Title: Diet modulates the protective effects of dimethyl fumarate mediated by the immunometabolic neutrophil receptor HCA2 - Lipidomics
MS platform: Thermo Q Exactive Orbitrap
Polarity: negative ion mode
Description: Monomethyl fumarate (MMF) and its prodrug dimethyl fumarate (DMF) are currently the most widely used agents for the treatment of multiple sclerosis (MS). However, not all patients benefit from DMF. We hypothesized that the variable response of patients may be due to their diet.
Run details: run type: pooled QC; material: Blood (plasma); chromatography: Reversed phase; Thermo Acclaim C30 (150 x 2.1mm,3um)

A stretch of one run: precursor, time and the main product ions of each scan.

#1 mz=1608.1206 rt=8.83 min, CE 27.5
303.233 100
255.233 42
304.237 26
766.541 24
767.543 20
480.310 11
256.237 8
259.243 6

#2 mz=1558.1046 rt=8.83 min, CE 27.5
303.233 100
253.218 76
255.233 73
716.524 38
766.538 26
281.249 21
480.309 14
227.203 8
168.043 6
255.258 6

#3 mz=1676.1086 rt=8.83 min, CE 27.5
303.233 100
766.546 31
764.660 22
255.233 22
1508.885 22
571.187 21
910.491 19
273.353 17
303.956 15
191.758 14

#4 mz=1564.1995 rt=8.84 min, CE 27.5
722.617 100
303.236 17
1353.936 15
1036.674 14
1043.581 13
798.625 13
840.956 12
287.722 10
174.307 8
142.332 8

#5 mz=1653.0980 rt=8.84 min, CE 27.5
871.536 100
522.355 59
236.982 54
195.106 51
216.278 46
180.554 42
117.014 40
151.189 39
149.000 38

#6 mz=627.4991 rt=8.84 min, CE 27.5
627.501 100
91.978 15
91.972 15
105.116 4
538.503 4
558.617 3
243.169 3

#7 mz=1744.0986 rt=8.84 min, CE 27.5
1360.819 100
848.287 81
427.039 79
353.021 75
208.995 59
128.440 49
154.306 48
133.712 43

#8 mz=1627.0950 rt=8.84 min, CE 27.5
112.987 100
1184.364 99
736.045 87
1277.314 87
394.996 79
451.563 78
505.010 70
363.650 69
208.240 57
150.709 53

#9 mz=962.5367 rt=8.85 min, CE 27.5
112.987 100
91.978 54
91.972 26
382.667 18
535.672 18
521.402 17
304.179 17
110.090 16
209.981 15
104.098 13

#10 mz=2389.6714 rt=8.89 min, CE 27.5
303.233 100
766.541 46
255.233 37
480.309 13
767.542 7
304.235 7
259.243 6

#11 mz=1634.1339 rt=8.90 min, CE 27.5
303.233 100
281.249 21
255.234 20
792.554 19
766.539 16
259.243 6

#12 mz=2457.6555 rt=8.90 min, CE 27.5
303.233 100
255.234 52
2401.332 37
876.409 34
387.079 31
537.353 30
258.553 26
251.307 23
326.953 22
269.388 22
